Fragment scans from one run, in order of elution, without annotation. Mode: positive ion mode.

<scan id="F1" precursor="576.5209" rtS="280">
<mz>183.161 211.093 223.035 251.077 252.113 326.172 327.172 393.084 403.681 409.044 413.157 433.194 439.160 440.292 456.168 457.253 461.236 462.274 494.997 501.046 517.194 528.834 530.971 532.004 534.171 539.064 540.139 557.062 557.235 557.713 557.952 558.149 558.589 559.186 565.799 567.149</mz>
<rel>181 369 110 564 113 722 186 54 55 59 57 83 114 57 49 48 999 78 70 48 63 92 49 66 54 98 78 113 73 61 66 97 52 70 62 60</rel>
</scan>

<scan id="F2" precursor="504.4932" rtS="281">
<mz>205.050 220.969 267.053 292.961 309.111 335.108 336.144 339.973 343.111 370.883 371.168 414.102 433.939 445.000 446.964 451.109 459.200 460.217 461.041 461.455 464.084 469.181 471.101 476.018 477.964 481.707 485.011 485.306 486.108 487.176 487.712 488.148</mz>
<rel>94 61 43 71 42 41 71 57 45 46 52 44 45 51 42 43 566 96 74 55 42 153 58 53 52 42 75 46 133 999 66 248</rel>
</scan>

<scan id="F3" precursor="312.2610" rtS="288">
<mz>107.008 115.069 117.064 121.046 136.056 137.049 142.993 145.081 146.095 162.045 174.996 176.058 176.982 187.096 188.048 192.077 203.044 218.019 219.087 235.059 263.083 267.024 268.065 280.105 283.036 293.046 295.049</mz>
<rel>40 51 130 73 44 61 156 999 59 158 44 205 680 46 264 127 61 287 49 80 85 87 93 71 64 61 117</rel>
</scan>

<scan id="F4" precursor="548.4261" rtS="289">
<mz>160.965 176.907 205.030 248.818 249.065 292.977 338.147 353.142 459.190 460.426 485.144 487.108 503.241 504.178 505.212 513.065 517.218 529.209 530.728 531.194 532.253</mz>
<rel>45 40 124 50 80 50 42 40 51 51 43 83 784 140 50 172 41 52 71 999 179</rel>
</scan>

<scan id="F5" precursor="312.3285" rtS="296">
<mz>109.059 115.052 116.928 121.029 143.042 145.071 161.946 172.973 176.011 177.019 178.013 183.038 187.116 192.050 199.045 201.977 218.088 235.038 252.065 253.136 259.087 264.956 266.829 267.021 269.265 269.922 275.125 279.115 283.016 283.787 289.772 293.107 294.092 295.144 297.774 303.235</mz>
<rel>191 175 194 291 330 711 168 190 315 800 431 430 187 245 582 173 192 222 172 536 236 313 251 564 243 216 266 213 322 170 223 999 291 543 162 234</rel>
</scan>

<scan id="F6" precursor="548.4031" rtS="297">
<mz>327.133 357.981 384.165 388.210 400.053 402.072 422.974 423.919 436.024 441.082 446.998 449.275 456.933 459.238 468.133 473.056 478.744 483.993 486.942 491.821 503.208 504.247 505.525 509.015 511.939 512.782 513.157 515.126 520.968 526.768 529.069 530.027 530.801 531.154 532.099 544.870</mz>
<rel>979 203 129 133 114 125 107 122 109 109 115 136 111 171 119 202 135 116 256 200 555 183 113 167 115 131 256 171 112 130 445 762 179 999 199 121</rel>
</scan>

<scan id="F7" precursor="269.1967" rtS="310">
<mz>111.119 139.038 141.078 165.090 173.083 174.090 175.106 177.027 179.112 181.101 195.133 205.110 207.096 208.147 209.097 210.064 219.071 225.068 233.100 237.114 251.077 252.110</mz>
<rel>90 90 440 152 65 46 102 51 106 41 58 93 619 57 578 56 193 309 363 55 999 49</rel>
</scan>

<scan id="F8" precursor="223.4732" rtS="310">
<mz>147.065 173.048 177.070 179.094 181.063 191.028 205.042</mz>
<rel>133 55 51 226 65 162 999</rel>
</scan>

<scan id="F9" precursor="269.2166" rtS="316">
<mz>111.114 139.011 141.066 147.056 163.002 165.133 167.092 173.113 175.079 179.050 181.088 183.098 185.090 189.055 191.172 195.048 205.067 207.114 209.082 210.135 219.054 221.133 223.071 224.047 225.082 231.121 233.080 235.008 237.119 249.091 251.060</mz>
<rel>75 91 380 51 44 194 95 87 108 77 128 79 203 48 60 43 104 632 535 44 143 43 99 49 437 43 512 47 51 133 999</rel>
</scan>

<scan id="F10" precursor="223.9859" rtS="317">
<mz>119.104 147.043 151.036 173.042 177.048 178.073 178.996 179.192 181.065 191.020 205.020 206.079</mz>
<rel>57 84 62 138 77 66 164 140 146 190 999 110</rel>
</scan>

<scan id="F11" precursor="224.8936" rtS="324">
<mz>147.075 161.137 173.096 177.071 179.118 181.101 191.078 205.059 206.064 207.033</mz>
<rel>125 42 56 125 279 135 122 999 121 60</rel>
</scan>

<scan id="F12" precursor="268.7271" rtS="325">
<mz>139.122 167.073 207.092 208.101 209.138 224.096 225.084 226.056 249.013 251.046</mz>
<rel>208 291 309 62 42 143 999 150 51 55</rel>
</scan>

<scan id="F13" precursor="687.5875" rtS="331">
<mz>229.178 288.080 440.224 441.265 553.286 601.222 619.144 620.218 668.298 670.235 678.229 678.693 679.198</mz>
<rel>180 40 999 195 99 101 467 131 76 40 129 109 48</rel>
</scan>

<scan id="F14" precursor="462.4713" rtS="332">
<mz>251.177 257.031 259.129 272.020 273.032 279.122 284.994 286.068 291.960 300.043 308.995 315.059 318.003 325.033 328.120 335.977 392.253 396.049 398.079 399.956 401.036 401.929 415.057 418.029 426.078 427.143 436.118 437.091 439.191 442.805 443.142 444.081 445.115 446.088 446.709 447.110</mz>
<rel>72 114 62 55 527 51 128 93 79 302 69 78 164 80 55 393 52 79 53 74 62 84 74 94 109 72 253 58 145 65 138 999 460 199 54 76</rel>
</scan>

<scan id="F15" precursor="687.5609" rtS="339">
<mz>229.101 423.083 440.220 441.185 487.691 500.074 532.051 553.229 557.093 574.136 587.684 588.155 588.762 595.803 601.070 601.243 602.192 619.195 620.076 621.075 624.049 627.462 633.621 639.950 641.972 642.473 645.094 653.190 654.890 667.983 668.216 669.175 670.114 671.261 678.177 678.673</mz>
<rel>208 73 999 128 76 80 87 273 72 80 77 72 83 77 135 83 82 527 92 93 155 91 78 133 181 124 73 106 121 102 225 288 210 84 214 125</rel>
</scan>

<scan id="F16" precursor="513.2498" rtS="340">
<mz>199.119 245.058 246.109 355.103 373.081 374.063 414.131 414.701 415.145 424.079 437.172 437.876 439.248 441.150 446.984 449.172 450.071 451.081 452.016 462.094 466.048 467.207 468.025 468.988 482.126 483.120 486.145 490.904 493.196 494.071 495.152 496.003 496.255 503.528 505.078 511.135</mz>
<rel>105 999 130 102 231 67 357 148 113 75 78 77 80 70 75 80 204 200 125 75 104 99 76 70 78 82 116 178 270 434 415 315 173 95 82 128</rel>
</scan>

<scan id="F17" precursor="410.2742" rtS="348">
<mz>134.140 162.085 180.081 190.061 191.058 283.182 284.135 288.787 289.064 390.175 391.209 393.034</mz>
<rel>60 349 44 720 51 999 171 93 195 100 118 52</rel>
</scan>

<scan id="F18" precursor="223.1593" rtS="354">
<mz>111.089 144.994 147.081 149.084 172.997 177.118 178.075 178.958 179.177 181.060 190.980 203.086 205.044</mz>
<rel>43 48 65 57 42 40 48 57 145 999 70 69 363</rel>
</scan>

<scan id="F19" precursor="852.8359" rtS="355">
<mz>398.316 399.273 706.400 707.393 708.441 833.027</mz>
<rel>242 70 999 443 89 76</rel>
</scan>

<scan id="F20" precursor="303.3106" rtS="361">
<mz>259.044 260.007 273.123 285.034 285.984</mz>
<rel>257 67 63 999 92</rel>
</scan>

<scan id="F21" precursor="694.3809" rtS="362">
<mz>227.053 241.103 242.997 244.022 257.083 258.023 258.998 285.116 463.207 478.205 479.113 480.012 481.060 507.916 518.085 523.886 524.948 570.000 571.034 595.906 596.954 614.000 614.981 630.901 631.982 632.983 640.893 642.116 658.003 658.260 659.184 674.924 675.331 675.959 676.994 677.966</mz>
<rel>99 53 94 65 126 535 80 50 64 64 84 98 66 70 57 97 55 59 82 55 142 533 304 120 499 96 46 55 610 48 87 139 69 999 340 50</rel>
</scan>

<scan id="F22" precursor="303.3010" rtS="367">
<mz>257.096 258.059 259.089 260.098 285.041 286.031</mz>
<rel>120 43 999 181 492 81</rel>
</scan>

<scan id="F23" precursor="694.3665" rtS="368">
<mz>241.033 243.067 257.047 258.057 259.071 374.980 442.132 464.038 464.943 477.949 479.021 479.993 480.958 496.019 551.984 570.008 571.016 595.991 596.984 614.020 614.980 630.018 631.992 632.967 648.947 649.161 650.035 651.049 657.095 657.942 658.085 659.018 674.067 675.104 675.969 676.953</mz>
<rel>55 113 308 469 106 64 48 314 52 64 78 249 59 99 80 350 267 83 87 583 289 48 486 207 64 81 56 137 88 366 45 129 197 202 999 264</rel>
</scan>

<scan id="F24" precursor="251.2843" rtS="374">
<mz>111.122 121.162 129.073 131.111 133.153 139.052 141.055 145.098 147.096 149.102 158.986 161.076 162.969 167.076 168.046 173.084 174.040 175.114 177.073 187.062 189.051 190.070 191.108 193.024 195.046 203.119 205.084 207.127 208.102 209.086 217.061 219.100 231.064 232.100 233.110 236.058</mz>
<rel>232 98 126 81 105 999 87 119 163 90 85 297 138 770 921 319 80 300 99 117 247 90 263 189 93 92 262 200 279 928 99 132 623 240 487 88</rel>
</scan>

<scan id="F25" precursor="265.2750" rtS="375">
<mz>139.036 191.031 203.079 204.136 247.051 248.062</mz>
<rel>126 46 999 78 773 57</rel>
</scan>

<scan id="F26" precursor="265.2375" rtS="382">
<mz>129.105 139.054 177.025 191.076 203.073 204.144 205.034 206.941 209.176 219.084 233.019 235.048 245.098 246.096 247.054</mz>
<rel>47 52 68 50 999 100 135 63 45 112 112 68 436 61 707</rel>
</scan>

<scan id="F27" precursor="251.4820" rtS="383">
<mz>111.104 139.074 141.057 163.095 167.080 168.105 173.131 175.110 177.071 191.109 205.082 207.109 208.081 209.082 210.108 219.013 231.086 232.062 233.074</mz>
<rel>48 169 95 50 44 52 44 44 51 90 103 74 88 999 41 75 53 45 367</rel>
</scan>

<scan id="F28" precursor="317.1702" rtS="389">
<mz>156.053 203.027 216.935 221.175 231.187 233.160 243.052 253.254 256.043 257.148 271.188 273.099 285.097 297.108 298.173 299.174 299.980 303.034 305.080 306.825 314.963</mz>
<rel>58 46 49 48 42 49 72 51 85 74 58 151 262 223 95 191 61 999 43 58 98</rel>
</scan>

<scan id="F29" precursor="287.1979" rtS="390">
<mz>137.064 175.121 182.052 208.978 209.958 211.052 213.074 215.056 227.071 228.155 229.113 231.048 241.007 241.977 242.119 243.067 245.038 256.982 259.047 260.040 263.707 267.056 269.055 271.990</mz>
<rel>55 41 68 41 54 114 140 40 118 46 71 45 172 58 47 271 59 100 999 122 48 67 884 42</rel>
</scan>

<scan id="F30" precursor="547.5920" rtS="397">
<mz>232.961 292.959 294.961 359.992 362.019 420.044 421.044 422.001 460.043 462.055</mz>
<rel>80 65 54 240 89 999 184 464 123 71</rel>
</scan>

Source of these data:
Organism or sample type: Fungi
MS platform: amaZon X
Preparation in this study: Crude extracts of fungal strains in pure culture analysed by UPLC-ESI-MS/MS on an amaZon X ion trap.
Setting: root endosphere isolate
Method: UPLC-ESI-MS/MS, amaZon X
Material: crude extract of pure fungal culture
Study: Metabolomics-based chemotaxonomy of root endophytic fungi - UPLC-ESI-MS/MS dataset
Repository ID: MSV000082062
